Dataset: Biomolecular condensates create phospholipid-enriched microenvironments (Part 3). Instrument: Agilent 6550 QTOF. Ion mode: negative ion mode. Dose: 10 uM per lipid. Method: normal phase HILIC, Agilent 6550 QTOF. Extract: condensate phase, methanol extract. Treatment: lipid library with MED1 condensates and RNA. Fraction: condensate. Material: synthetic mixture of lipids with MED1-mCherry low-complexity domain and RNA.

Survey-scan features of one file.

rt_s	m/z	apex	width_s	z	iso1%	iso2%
119	273.129	2.1e4	17	-	-	-
119	449.363	2.0e4	9	-	-	-
119	649.066	1.9e4	8	-	-	-
119	295.034	1.9e4	8	-	-	-
120	329.156	2.9e4	29	-	-	-
121	391.009	3.3e4	26	-	-	-
121	340.046	2.6e4	34	-	-	-
121	218.964	1.9e4	19	-	-	-
122	313.238	3.6e4	41	-	-	-
122	263.013	2.9e4	19	-	-	-
122	198.017	1.9e4	8	-	-	-
122	144.992	1.9e4	17	-	-	-
123	253.145	3.4e4	46	-	-	-
123	369.300	2.4e4	22	-	-	-
124	298.061	4.0e4	18	-	-	-
124	272.106	2.7e4	27	-	-	-
124	374.024	2.2e4	18	-	-	-
124	235.954	2.1e4	6	-	-	-
124	346.160	2.1e4	39	-	-	-
125	212.930	3.5e4	21	-	-	-
125	249.980	2.4e4	11	-	-	-
125	693.397	2.2e4	33	-	-	-
125	222.951	2.1e4	16	-	-	-
125	266.031	1.9e4	23	-	-	-
126	280.151	4.1e4	30	-	-	-
127	194.906	3.9e4	19	-	-	-
127	232.925	3.9e4	18	-	-	-
127	288.909	3.3e4	16	-	-	-
127	692.401	2.4e4	35	-	-	-
127	316.043	2.3e4	34	-	-	-
128	328.169	3.3e4	47	-	-	-
128	281.033	2.6e4	23	-	-	-
128	279.159	2.4e4	19	-	-	-
128	299.967	2.2e4	8	-	-	-
129	311.912	3.6e4	19	-	-	-
130	355.285	3.1e4	28	-	-	-
130	276.932	3.0e4	18	-	-	-
130	252.943	2.2e4	17	-	-	-
131	327.254	3.6e4	41	-	-	-
131	341.270	3.5e4	37	-	-	-
131	353.215	2.9e4	42	-	-	-
131	329.923	2.8e4	19	-	-	-
131	340.003	2.0e4	20	-	-	-
131	257.925	1.9e4	12	-	-	-
131	299.222	1.8e4	14	-	-	-
132	96.923	2.7e4	35	-	-	-
133	389.193	2.6e4	35	-	-	-
133	807.544	2.6e4	30	-	-	-
133	228.058	1.9e4	7	-	-	-
134	226.048	3.1e4	16	-	-	-
136	809.555	4.1e4	31	1	56	-
136	955.972	2.0e4	41	-	-	-
136	200.024	1.7e4	14	-	-	-
136	393.992	1.6e4	8	-	-	-
137	456.307	2.8e4	4	-	-	-
137	142.974	2.4e4	26	-	-	-
137	465.087	2.1e4	17	-	-	-
138	178.843	2.2e4	4	-	-	-
139	198.992	1.6e4	7	-	-	-
140	140.977	2.5e4	27	-	-	-
141	539.042	3.1e4	28	-	-	-
141	218.942	2.4e4	52	-	-	-
142	170.992	2.4e4	21	-	-	-
143	138.924	3.3e4	20	-	-	-
143	541.040	1.9e4	21	-	-	-
143	233.078	1.7e4	22	-	-	-
143	214.145	1.6e4	6	-	-	-
144	168.936	2.7e4	20	-	-	-
145	87.973	1.8e4	21	-	-	-
146	256.059	2.5e4	15	-	-	-
146	369.008	1.6e4	11	-	-	-
147	212.034	3.0e4	15	-	-	-
148	222.957	1.9e4	11	-	-	-
148	216.047	1.6e4	8	-	-	-
148	261.135	1.5e4	11	-	-	-
149	470.139	1.7e4	8	-	-	-
149	220.939	1.7e4	24	-	-	-
149	249.582	1.6e4	7	-	-	-
150	234.065	3.0e4	33	-	-	-
150	127.017	2.7e4	11	-	-	-
150	234.995	1.4e4	6	-	-	-
151	460.027	3.1e4	6	-	-	-
151	153.006	3.0e4	11	-	-	-
151	525.198	2.1e4	9	-	-	-
151	186.035	1.9e4	8	-	-	-
152	415.975	2.8e4	5	-	-	-
152	535.123	1.8e4	9	-	-	-
152	70.946	1.8e4	7	-	-	-
153	555.221	2.6e4	11	-	-	-
153	495.152	2.2e4	18	-	-	-
153	68.996	1.5e4	7	-	-	-
154	577.106	2.9e4	14	-	-	-
154	392.229	2.9e4	13	-	-	-
154	210.043	2.3e4	4	-	-	-
154	94.982	2.3e4	4	-	-	-
154	154.018	1.8e4	10	-	-	-
155	536.000	3.9e4	5	-	-	-
155	719.486	3.5e4	12	-	-	-
155	833.485	3.5e4	6	-	-	-
155	449.151	2.3e4	11	-	-	-
155	421.060	1.9e4	4	-	-	-
155	163.024	1.8e4	5	-	-	-
156	524.297	3.5e4	13	-	-	-
156	196.028	2.9e4	12	-	-	-
156	124.993	2.4e4	12	-	-	-
156	238.039	2.2e4	12	-	-	-
156	120.046	2.1e4	10	-	-	-
157	340.003	2.2e4	13	-	-	-
157	204.051	2.0e4	5	-	-	-
158	595.053	3.1e4	5	-	-	-
158	335.047	3.0e4	13	-	-	-
159	213.014	3.5e4	22	-	-	-
159	328.984	2.1e4	12	-	-	-
161	567.539	3.0e4	12	-	-	-
161	121.033	2.0e4	9	-	-	-
163	182.981	3.8e4	11	-	-	-
163	302.996	2.2e4	27	-	-	-
163	226.039	2.1e4	11	-	-	-
164	1293.798	4.1e4	12	1	74	-
164	290.099	2.3e4	9	-	-	-
165	495.236	3.5e4	15	-	-	-
165	238.980	3.2e4	16	-	-	-
165	1055.447	3.0e4	11	-	-	-
165	270.986	3.0e4	14	-	-	-
166	651.339	3.4e4	14	-	-	-
166	103.004	3.0e4	19	-	-	-
166	344.163	1.9e4	6	-	-	-
167	241.574	2.6e4	15	-	-	-
170	579.052	1.8e4	10	-	-	-
170	427.020	1.5e4	7	-	-	-
171	223.023	2.5e4	30	-	-	-
171	244.990	1.9e4	15	-	-	-
172	885.360	3.8e4	20	1	36	-
172	238.984	1.8e4	7	-	-	-
172	200.989	1.6e4	5	-	-	-
173	137.892	3.3e4	17	-	-	-
173	132.954	2.6e4	19	-	-	-
173	916.290	2.5e4	17	-	-	-
173	285.002	1.6e4	9	-	-	-
174	293.176	3.5e4	43	-	-	-
174	219.102	1.5e4	8	-	-	-
176	207.139	3.4e4	35	-	-	-
176	603.258	2.2e4	15	-	-	-
176	617.274	2.2e4	16	-	-	-
176	268.017	1.8e4	19	-	-	-
176	234.158	1.7e4	14	-	-	-
177	775.241	2.5e4	18	-	-	-
177	237.149	2.0e4	16	-	-	-
177	180.990	1.7e4	10	-	-	-
177	708.085	1.7e4	9	-	-	-
177	649.066	1.5e4	9	-	-	-
178	418.073	3.3e4	53	-	-	-
179	249.977	2.9e4	94	-	-	-
180	234.991	3.3e4	202	-	-	-
180	191.000	2.0e4	19	-	-	-
180	327.032	1.8e4	15	-	-	-
180	326.994	1.6e4	13	-	-	-
181	234.005	4.0e4	60	-	-	-
181	109.992	2.2e4	12	-	-	-
182	209.011	2.1e4	15	-	-	-
182	190.015	1.7e4	14	-	-	-
183	226.992	1.8e4	16	-	-	-
184	182.997	2.7e4	10	-	-	-
184	639.087	2.4e4	31	-	-	-
184	192.992	1.8e4	19	-	-	-
185	170.992	1.9e4	17	-	-	-
188	105.019	2.1e4	5	-	-	-
190	347.003	2.3e4	21	-	-	-
194	252.015	4.0e4	79	-	-	-
194	100.004	3.5e4	190	-	-	-
195	72.993	3.6e4	235	-	-	-
195	118.993	2.8e4	151	-	-	-
195	195.906	2.5e4	42	-	-	-
196	195.993	2.8e4	10	-	-	-
198	130.993	2.5e4	46	-	-	-
198	317.023	2.3e4	33	-	-	-
199	325.176	3.3e4	89	-	-	-
202	253.037	2.6e4	9	-	-	-
203	311.168	2.5e4	47	-	-	-
204	342.003	4.1e4	142	-	-	-
204	332.676	2.7e4	31	-	-	-
204	284.268	2.2e4	8	-	-	-
205	132.923	2.6e4	45	-	-	-
206	497.271	2.7e4	12	-	-	-
206	165.019	2.7e4	52	-	-	-
224	290.100	2.3e4	12	-	-	-
230	224.926	3.4e4	10	-	-	-
231	132.923	2.5e4	36	-	-	-
245	293.176	2.7e4	16	-	-	-
250	194.990	2.6e4	27	-	-	-
268	340.003	2.7e4	126	-	-	-
268	80.965	2.6e4	20	-	-	-
270	117.929	3.4e4	118	-	-	-
270	195.051	2.8e4	9	-	-	-
271	187.073	2.8e4	78	-	-	-
280	132.924	2.6e4	34	-	-	-
285	290.099	2.5e4	65	-	-	-
286	351.220	2.6e4	83	-	-	-
290	293.176	3.1e4	63	-	-	-
290	194.991	2.6e4	37	-	-	-
294	379.252	3.0e4	123	-	-	-
309	239.129	3.4e4	242	-	-	-
313	352.215	2.5e4	43	-	-	-
315	94.981	2.4e4	10	-	-	-
326	714.507	2.3e4	5	-	-	-
327	810.339	2.7e4	16	-	-	-
333	194.990	2.3e4	9	-	-	-
334	80.965	2.7e4	8	-	-	-
338	241.217	2.9e4	111	-	-	-
339	290.099	2.9e4	47	-	-	-
344	170.991	2.6e4	40	-	-	-
346	114.934	3.0e4	53	-	-	-
351	498.273	2.7e4	6	-	-	-
352	790.363	4.1e4	12	-	-	-
352	810.339	2.9e4	8	-	-	-
363	170.992	2.2e4	10	-	-	-
368	94.981	3.0e4	18	-	-	-
368	289.521	2.3e4	9	-	-	-
370	379.252	2.2e4	10	-	-	-
372	170.082	3.0e4	103	-	-	-
373	248.085	2.2e4	5	-	-	-
376	223.134	2.6e4	98	-	-	-
404	171.067	2.8e4	53	-	-	-
433	117.031	3.2e4	11	-	-	-
435	701.326	3.7e4	9	-	-	-
435	607.154	2.3e4	9	-	-	-
439	744.368	3.2e4	7	-	-	-
449	316.043	3.1e4	58	-	-	-
449	920.230	2.4e4	24	-	-	-
452	127.077	3.9e4	10	-	-	-
453	72.993	2.3e4	5	-	-	-
459	370.060	2.6e4	44	-	-	-
462	551.066	3.5e4	9	-	-	-
463	161.045	3.6e4	7	-	-	-
466	264.073	2.8e4	8	-	-	-
471	149.009	2.7e4	8	-	-	-
471	226.991	2.6e4	9	-	-	-
472	203.030	2.3e4	8	-	-	-
473	188.020	2.9e4	11	-	-	-
474	191.056	2.4e4	4	-	-	-
476	344.998	4.1e4	81	-	-	-
477	174.938	2.8e4	26	-	-	-
477	96.961	2.2e4	29	-	-	-
479	352.051	3.4e4	58	-	-	-
479	72.993	2.4e4	63	-	-	-
480	447.034	2.0e4	25	-	-	-
481	161.045	3.1e4	12	-	-	-
481	314.067	3.1e4	57	-	-	-
481	342.006	2.4e4	27	-	-	-
482	118.994	2.5e4	46	-	-	-
484	252.016	2.3e4	55	-	-	-
485	195.906	3.3e4	68	-	-	-
485	373.011	2.4e4	40	-	-	-
485	163.025	2.4e4	10	-	-	-
486	116.035	3.8e4	18	-	-	-
486	156.030	2.5e4	12	-	-	-
486	130.051	2.3e4	9	-	-	-
487	305.996	1.7e4	17	-	-	-
492	920.230	1.9e4	13	-	-	-
492	183.004	1.4e4	28	-	-	-
493	941.209	3.5e4	52	1	36	-
493	191.056	2.5e4	10	-	-	-
493	473.029	1.6e4	13	-	-	-
493	336.043	1.5e4	13	-	-	-
493	180.991	1.3e4	32	-	-	-
494	314.927	1.4e4	24	-	-	-
495	308.995	3.6e4	12	-	-	-
495	89.024	3.3e4	18	-	-	-
495	401.302	1.7e4	7	-	-	-
496	71.014	2.7e4	13	-	-	-
496	708.086	1.9e4	35	-	-	-
496	323.189	1.4e4	14	-	-	-
496	210.993	1.3e4	14	-	-	-
497	220.989	2.7e4	42	-	-	-
497	287.922	1.2e4	4	-	-	-
498	194.989	2.3e4	39	-	-	-
498	418.075	1.6e4	35	-	-	-
498	218.992	1.1e4	6	-	-	-
499	209.015	3.2e4	16	-	-	-
499	182.989	2.1e4	31	-	-	-
500	136.993	3.9e4	11	-	-	-
500	267.014	2.3e4	47	-	-	-
501	220.940	2.6e4	11	-	-	-
501	539.850	1.9e4	11	-	-	-
501	165.023	1.7e4	23	-	-	-
501	287.953	1.6e4	16	-	-	-
501	268.015	1.5e4	22	-	-	-
501	249.977	1.5e4	34	-	-	-
501	616.058	1.4e4	30	-	-	-
501	434.861	1.2e4	13	-	-	-
502	325.033	3.7e4	8	-	-	-
502	147.030	2.8e4	10	-	-	-
502	170.992	2.7e4	49	-	-	-
502	848.637	1.8e4	10	-	-	-
502	225.011	1.6e4	25	-	-	-
502	352.045	1.4e4	5	-	-	-
503	60.993	3.6e4	14	-	-	-
503	100.004	2.1e4	40	-	-	-
504	1025.647	1.4e4	14	-	-	-
505	60.017	3.8e4	211	-	-	-
505	141.017	3.7e4	80	-	-	-
505	154.948	3.0e4	62	-	-	-
505	1046.626	2.8e4	15	1	59	-
505	158.939	1.4e4	32	-	-	-
506	319.114	4.2e4	11	-	-	-
506	370.869	3.3e4	15	-	-	-
506	294.890	3.2e4	37	-	-	-
506	598.801	3.2e4	12	2	66	-
506	130.993	2.1e4	41	-	-	-
506	508.052	1.6e4	31	-	-	-
506	523.312	1.1e4	8	-	-	-
506	207.003	1.1e4	19	-	-	-
507	293.891	3.9e4	42	-	-	-
507	204.017	3.3e4	8	-	-	-
507	239.021	1.7e4	14	-	-	-
507	217.041	1.6e4	7	-	-	-
507	966.489	1.6e4	13	-	-	-
507	191.002	1.6e4	34	-	-	-
507	966.082	1.5e4	5	-	-	-
507	192.992	1.4e4	34	-	-	-
507	1044.463	1.4e4	10	-	-	-
507	140.988	1.2e4	21	-	-	-
508	146.046	2.5e4	8	-	-	-
508	1024.644	2.4e4	16	-	-	-
508	226.995	2.0e4	34	-	-	-
508	454.003	1.7e4	24	-	-	-
508	117.928	1.6e4	24	-	-	-
508	161.043	1.5e4	7	-	-	-
508	778.559	1.4e4	11	-	-	-
508	455.010	1.0e4	16	-	-	-
509	173.082	3.3e4	19	-	-	-
509	178.072	2.8e4	15	-	-	-
509	289.960	2.4e4	11	-	-	-
509	522.810	1.8e4	14	-	-	-
509	186.041	1.5e4	7	-	-	-
509	181.026	1.2e4	15	-	-	-
509	193.036	1.2e4	11	-	-	-
509	336.036	1.2e4	11	-	-	-
510	234.006	1.8e4	14	-	-	-
510	39.004	1.7e4	25	-	-	-
510	372.016	1.4e4	21	-	-	-
510	254.006	1.3e4	12	-	-	-
511	234.992	2.5e4	68	-	-	-
511	326.029	2.0e4	34	-	-	-
511	294.944	1.7e4	29	-	-	-
511	317.021	1.5e4	20	-	-	-
511	327.000	1.4e4	11	-	-	-
511	246.993	1.3e4	13	-	-	-
511	119.035	1.3e4	71	-	-	-
511	307.007	9.6e3	5	-	-	-
511	189.040	9.5e3	6	-	-	-
512	276.997	1.8e4	34	-	-	-
512	270.991	1.7e4	33	-	-	-
512	302.997	1.7e4	34	-	-	-
512	285.004	1.4e4	32	-	-	-
512	248.082	1.4e4	10	-	-	-
512	142.995	1.3e4	30	-	-	-
512	852.503	1.3e4	5	-	-	-
512	176.999	1.2e4	16	-	-	-
512	289.007	1.2e4	8	-	-	-
512	385.007	1.1e4	14	-	-	-
512	302.015	1.0e4	10	-	-	-
512	347.007	1.0e4	10	-	-	-
512	423.013	1.0e4	12	-	-	-
512	435.081	9.7e3	7	-	-	-
512	387.012	9.3e3	8	-	-	-
513	370.054	3.6e4	8	1	20	-
513	288.004	3.0e4	8	-	-	-
513	411.029	1.8e4	4	-	-	-
513	431.012	1.2e4	6	-	-	-
513	325.014	1.1e4	7	-	-	-
513	405.016	9.7e3	10	-	-	-
513	274.896	9.1e3	5	-	-	-
513	509.016	8.5e3	6	-	-	-
513	443.017	7.6e3	8	-	-	-
513	376.020	7.6e3	5	-	-	-
513	551.018	7.3e3	4	-	-	-
513	365.011	7.3e3	6	-	-	-
513	463.019	7.2e3	6	-	-	-
513	527.015	6.5e3	5	-	-	-
514	270.926	3.9e4	8	-	-	-
514	323.020	3.7e4	9	2	27	-
514	253.914	2.3e4	8	-	-	-
514	215.014	2.2e4	8	-	-	-
514	197.020	1.6e4	11	-	-	-
514	306.963	1.6e4	29	-	-	-
514	231.008	1.4e4	15	-	-	-
514	324.023	1.3e4	8	-	-	-
514	433.017	1.2e4	9	-	-	-
514	342.047	1.2e4	6	-	-	-
514	377.001	1.1e4	10	-	-	-
514	349.011	1.0e4	9	-	-	-
514	334.864	1.0e4	5	-	-	-
514	435.007	1.0e4	5	-	-	-
514	330.893	9.9e3	4	-	-	-
514	278.004	8.4e3	4	-	-	-
514	235.923	8.3e3	7	-	-	-
514	284.942	7.9e3	4	-	-	-
514	569.019	7.7e3	7	-	-	-
514	557.019	7.2e3	6	-	-	-
